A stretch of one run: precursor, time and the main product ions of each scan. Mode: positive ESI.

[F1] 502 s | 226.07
151.039 [999]; 108.021 [120];
67.054 [31]; 65.039 [91]

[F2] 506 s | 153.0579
135.047 [272]; 126.055 [60];
97.871 [42]; 71.049 [999];
65.005 [80]; 53.002 [94]

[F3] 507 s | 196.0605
169.133 [46]; 151.063 [45];
121.028 [999]; 111.044 [108];
100.076 [97]; 98.984 [70];
65.039 [217]; 55.018 [31]

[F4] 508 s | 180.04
139.050 [51]; 133.084 [34];
131.069 [30]; 116.002 [172];
107.070 [31]; 105.034 [188];
97.991 [118]; 74.975 [32];
56.965 [999]

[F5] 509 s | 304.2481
199.168 [132]; 111.116 [999];
69.070 [737]; 55.055 [111];
53.003 [52]

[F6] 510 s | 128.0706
86.060 [999]; 82.065 [315];
57.045 [119]; 55.055 [37]

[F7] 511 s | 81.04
54.034 [999]; 53.998 [399]

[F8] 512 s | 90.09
90.091 [542]; 72.081 [999];
70.065 [104]

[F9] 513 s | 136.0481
95.060 [999]; 91.054 [305]

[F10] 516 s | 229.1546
229.153 [999]; 142.087 [282];
114.091 [28]; 114.055 [39];
96.081 [71]; 70.065 [632];
68.049 [19]; 60.081 [63];
58.065 [88]

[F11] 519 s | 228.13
210.112 [101]; 128.954 [40];
115.070 [831]; 115.062 [118];
114.066 [999]; 94.066 [39]

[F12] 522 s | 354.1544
354.155 [377]; 151.039 [999];
108.021 [124]; 85.029 [86];
67.054 [33]; 65.039 [61];
60.081 [84]

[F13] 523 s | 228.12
115.069 [844]; 115.062 [156];
114.066 [999]; 86.071 [54]

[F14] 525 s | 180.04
134.012 [33]; 116.002 [126];
105.033 [255]; 97.991 [54];
69.938 [31]; 56.965 [999]

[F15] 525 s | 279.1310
167.056 [291]; 166.073 [999];
149.045 [45]; 149.023 [464];
124.050 [121]; 121.028 [39];
114.066 [156]; 65.039 [50];
57.070 [59]

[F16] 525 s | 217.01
217.013 [169]; 193.998 [999];
123.982 [74]; 122.962 [125];
112.050 [56]; 62.929 [412]

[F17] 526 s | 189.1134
189.113 [545]; 170.217 [71];
148.087 [412]; 123.965 [89];
107.061 [999]; 91.072 [62];
66.034 [495]; 64.927 [144]

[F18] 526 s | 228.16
228.159 [70]; 115.069 [760];
115.062 [154]; 114.066 [999];
86.071 [32]

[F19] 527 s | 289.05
289.047 [353]; 217.014 [64];
193.998 [999]; 175.988 [39];
123.982 [80]; 122.962 [133];
62.929 [502]

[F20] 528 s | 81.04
54.034 [999]; 53.998 [360]

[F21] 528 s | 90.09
90.091 [516]; 72.081 [999];
70.065 [107]

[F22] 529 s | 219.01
219.013 [221]; 195.997 [999];
125.980 [71]; 124.959 [162];
86.032 [184]; 85.029 [274];
64.927 [479]

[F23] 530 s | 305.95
305.947 [229]; 282.929 [887];
193.998 [999]; 188.035 [77];
187.883 [523]; 122.962 [148];
111.116 [76]; 69.070 [77];
62.929 [561]; 56.965 [69]

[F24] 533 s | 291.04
291.044 [656]; 219.013 [117];
195.997 [999]; 125.980 [114];
124.959 [193]; 112.050 [56];
64.928 [531]

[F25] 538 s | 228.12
115.069 [792]; 115.062 [150];
114.066 [999]; 86.071 [37]

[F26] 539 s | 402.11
289.048 [999]; 217.014 [130];
193.998 [937]; 136.892 [35];
123.982 [77]; 122.962 [197];
114.067 [51]; 108.021 [30];
62.929 [351]

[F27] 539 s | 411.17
167.055 [199]; 166.073 [999];
153.041 [103]

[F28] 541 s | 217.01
217.014 [201]; 193.998 [999];
175.987 [36]; 166.004 [31];
123.982 [75]; 122.962 [146];
121.967 [31]; 112.051 [52];
62.929 [475]

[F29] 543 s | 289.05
289.048 [625]; 217.014 [119];
193.998 [999]; 175.988 [49];
123.982 [113]; 122.962 [176];
114.066 [77]; 112.051 [77];
62.929 [444]

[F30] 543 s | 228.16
228.159 [100]; 115.069 [796];
115.062 [151]; 114.067 [999];
86.071 [43]

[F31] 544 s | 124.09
124.087 [999]; 108.204 [38];
105.309 [39]; 83.060 [170];
71.386 [36]; 64.168 [35];
61.571 [33]; 51.246 [31]

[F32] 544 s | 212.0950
212.096 [999]; 168.068 [57];
123.011 [134]; 90.091 [89];
88.076 [43]; 72.081 [135];
70.065 [9]; 59.050 [32];
58.065 [145]; 53.002 [22]

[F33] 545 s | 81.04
54.034 [999]; 53.998 [336]

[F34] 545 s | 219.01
219.013 [138]; 195.997 [999];
125.980 [76]; 124.959 [146];
64.927 [504]

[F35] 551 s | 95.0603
95.060 [999]; 68.050 [153];
54.034 [572]; 53.998 [883]

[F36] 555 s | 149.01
149.013 [72]; 125.998 [999];
73.064 [427]; 62.929 [505];
59.049 [242]

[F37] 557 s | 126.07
126.066 [999]; 109.076 [150];
109.040 [238]

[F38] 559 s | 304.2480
199.168 [123]; 111.116 [999];
83.086 [31]; 69.070 [742];
55.054 [110]; 53.002 [81]

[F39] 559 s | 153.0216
153.020 [51]; 110.061 [56];
107.060 [69]; 107.016 [999];
89.024 [406]; 68.979 [54];
65.006 [452]; 62.990 [942];
62.894 [43]

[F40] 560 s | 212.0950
212.096 [999]; 168.068 [41];
123.011 [132]; 90.091 [82];
88.075 [40]; 72.081 [132];
70.065 [9]; 59.049 [28];
58.065 [152]; 53.002 [10]

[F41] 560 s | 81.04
54.034 [999]; 53.998 [277]

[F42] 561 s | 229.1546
229.153 [999]; 142.087 [297];
114.056 [60]; 96.081 [79];
70.065 [710]; 68.050 [26];
60.081 [60]; 58.065 [114]

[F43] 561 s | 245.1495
245.148 [999]; 160.185 [35];
146.099 [31]; 125.108 [60];
114.055 [39]; 100.075 [64];
76.888 [28]; 70.065 [483];
60.081 [139]; 58.065 [180]

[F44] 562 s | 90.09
90.091 [462]; 72.081 [999];
70.065 [111]

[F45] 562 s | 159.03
159.028 [93]; 120.961 [57];
100.075 [63]; 83.049 [101];
70.065 [999]

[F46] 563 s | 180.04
116.002 [192]; 105.033 [97];
97.991 [105]; 56.965 [999]

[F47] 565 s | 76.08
59.073 [610]; 58.065 [999]

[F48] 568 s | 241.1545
241.153 [999]; 196.096 [52];
171.114 [32]; 128.107 [51];
125.108 [31]; 106.084 [15];
98.096 [16]; 84.081 [151];
70.065 [80]; 58.065 [320]

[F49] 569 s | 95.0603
95.060 [999]; 68.050 [163];
54.034 [659]; 53.998 [835]

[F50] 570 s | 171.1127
171.113 [661]; 130.050 [89];
125.108 [999]; 108.080 [87];
84.081 [69]; 84.044 [183];
72.045 [43]; 57.058 [91];
56.050 [33]

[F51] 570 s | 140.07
140.071 [990]; 98.984 [144];
96.044 [999]; 68.050 [40]

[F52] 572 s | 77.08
77.079 [307]; 60.077 [599];
59.069 [999]

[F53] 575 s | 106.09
106.087 [479]; 89.083 [103];
88.075 [93]; 58.066 [999]

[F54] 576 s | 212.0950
212.096 [999]; 168.069 [38];
123.011 [114]; 90.091 [87];
88.075 [32]; 72.081 [114];
70.065 [10]; 59.049 [26];
58.065 [150]; 53.003 [14]

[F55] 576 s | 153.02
107.016 [813]; 89.023 [512];
71.013 [37]; 65.006 [370];
62.990 [999]

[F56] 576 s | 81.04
54.034 [999]; 53.998 [379]

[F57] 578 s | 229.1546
229.153 [999]; 142.087 [265];
114.055 [43]; 96.081 [65];
70.065 [639]; 60.081 [56];
58.065 [93]

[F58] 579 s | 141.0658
141.065 [202]; 123.055 [921];
112.087 [68]; 99.055 [39];
95.060 [495]; 85.076 [35];
81.045 [999]; 68.050 [76];
54.034 [31]

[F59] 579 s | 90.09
90.091 [500]; 72.081 [999];
70.065 [106]

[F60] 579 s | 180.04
116.002 [119]; 105.033 [90];
97.991 [103]; 56.965 [999]

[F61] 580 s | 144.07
98.096 [999]; 84.081 [77];
70.065 [150]

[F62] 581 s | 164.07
164.069 [243]; 157.126 [36];
141.051 [53]; 123.039 [141];
118.035 [721]; 105.001 [130];
100.024 [999]; 89.934 [34];
82.014 [32]; 62.990 [48]

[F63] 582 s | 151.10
76.076 [999]; 59.073 [243];
58.066 [276]

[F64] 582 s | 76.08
59.073 [612]; 58.065 [999]

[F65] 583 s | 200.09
182.076 [999]; 158.076 [262];
157.072 [116]; 143.065 [59];
142.061 [38]; 139.070 [95];
125.055 [123]; 112.120 [117];
70.073 [44]; 69.070 [158]

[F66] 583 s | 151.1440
76.075 [999]; 59.073 [283];
58.066 [345]

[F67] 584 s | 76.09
59.073 [629]; 58.066 [999]

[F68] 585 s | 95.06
95.060 [999]; 68.050 [180];
54.034 [398]; 53.998 [716]

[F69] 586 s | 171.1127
171.113 [812]; 154.087 [30];
130.050 [82]; 125.108 [999];
108.081 [113]; 84.081 [93];
84.045 [247]; 72.045 [55];
57.058 [121]; 56.050 [36]

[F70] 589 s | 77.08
77.079 [296]; 60.077 [639];
59.069 [999]

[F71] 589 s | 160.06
160.060 [350]; 142.087 [178];
114.055 [350]; 98.096 [142];
96.044 [195]; 88.075 [57];
84.081 [999]; 72.081 [140];
70.065 [494]; 56.050 [61]

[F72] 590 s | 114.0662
114.066 [999]; 104.081 [21];
86.071 [105]; 86.060 [106]

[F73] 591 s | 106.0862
106.086 [534]; 89.084 [96];
88.075 [66]; 58.066 [999]

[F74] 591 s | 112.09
95.060 [999]; 95.036 [126];
68.050 [56]

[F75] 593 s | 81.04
77.944 [32]; 54.034 [999];
53.998 [289]

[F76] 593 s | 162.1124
162.112 [999]; 118.086 [46];
100.075 [24]; 88.075 [70];
72.081 [261]; 58.065 [783]

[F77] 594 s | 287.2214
269.087 [51]; 222.990 [49];
177.804 [51]; 111.116 [999];
69.070 [877]; 55.947 [40];
55.055 [166]; 53.003 [65]

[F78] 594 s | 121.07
121.068 [210]; 104.066 [34];
61.040 [999]; 59.069 [387];
58.066 [132]

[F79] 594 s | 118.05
72.080 [30]; 59.073 [675];
58.065 [999]

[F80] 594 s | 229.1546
229.153 [999]; 142.087 [267];
114.055 [35]; 96.081 [69];
70.065 [601]; 60.081 [51];
58.065 [93]

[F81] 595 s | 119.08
60.077 [653]; 59.073 [448];
59.069 [999]; 58.065 [740]

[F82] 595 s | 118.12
72.080 [51]; 59.073 [648];
58.065 [999]

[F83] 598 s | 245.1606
245.161 [999]; 214.120 [101];
175.108 [176]; 158.081 [221];
157.098 [192]; 125.108 [67];
116.071 [102]; 115.087 [197];
71.061 [396]; 70.065 [648]

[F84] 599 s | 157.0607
157.061 [356]; 111.055 [999];
83.060 [370]; 82.053 [511];
56.965 [33]

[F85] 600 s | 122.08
62.043 [526]; 62.037 [367];
61.040 [999]; 58.066 [96]

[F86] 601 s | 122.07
62.043 [599]; 62.037 [324];
61.040 [999]; 58.066 [65]

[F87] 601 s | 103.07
62.043 [518]; 62.037 [318];
61.040 [999]

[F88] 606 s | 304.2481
199.168 [126]; 111.116 [999];
69.070 [850]; 55.054 [164];
53.002 [62]

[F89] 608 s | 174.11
174.111 [999]; 132.967 [60];
87.044 [90]; 86.060 [65];
85.065 [133]; 84.081 [113];
71.061 [156]; 64.927 [61];
58.066 [51]; 55.055 [56]

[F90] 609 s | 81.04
54.034 [999]; 53.998 [332]

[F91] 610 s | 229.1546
229.153 [999]; 142.086 [267];
124.076 [20]; 114.055 [51];
96.081 [70]; 70.065 [619];
68.050 [19]; 60.081 [67];
58.066 [83]

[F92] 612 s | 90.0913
90.091 [495]; 72.081 [999];
70.065 [130]

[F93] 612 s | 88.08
83.669 [48]; 80.135 [51];
70.065 [999]

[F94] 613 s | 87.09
87.092 [91]; 70.065 [999];
69.016 [64]; 58.066 [58];
53.039 [124]

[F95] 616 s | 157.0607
157.061 [328]; 111.092 [133];
111.055 [999]; 83.060 [339];
82.053 [427]; 81.045 [65];
56.050 [43]

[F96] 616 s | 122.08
62.043 [497]; 62.037 [416];
61.040 [999]; 58.065 [50]

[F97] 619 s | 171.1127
171.113 [802]; 125.108 [999];
108.081 [125]; 89.071 [38];
84.081 [97]; 72.045 [74];
57.057 [118]

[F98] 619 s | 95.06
95.060 [999]; 68.050 [233];
54.034 [462]; 53.998 [754]

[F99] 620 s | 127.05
127.051 [158]; 99.055 [52];
84.081 [243]; 81.045 [999]

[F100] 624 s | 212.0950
212.096 [999]; 168.068 [46];
141.021 [15]; 123.011 [129];
90.091 [82]; 88.076 [40];
72.081 [111]; 59.049 [24];
58.065 [151]; 53.002 [15]

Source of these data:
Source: Homo sapiens
Acquired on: Q Exactive
Sample: smoking: NonSmoker; material: urine; extract: chloroform/methanol/water (1:3:1); clinical group: resistant hypertension patients; method: pHILIC, Q Exactive, positive mode MS/MS
Study: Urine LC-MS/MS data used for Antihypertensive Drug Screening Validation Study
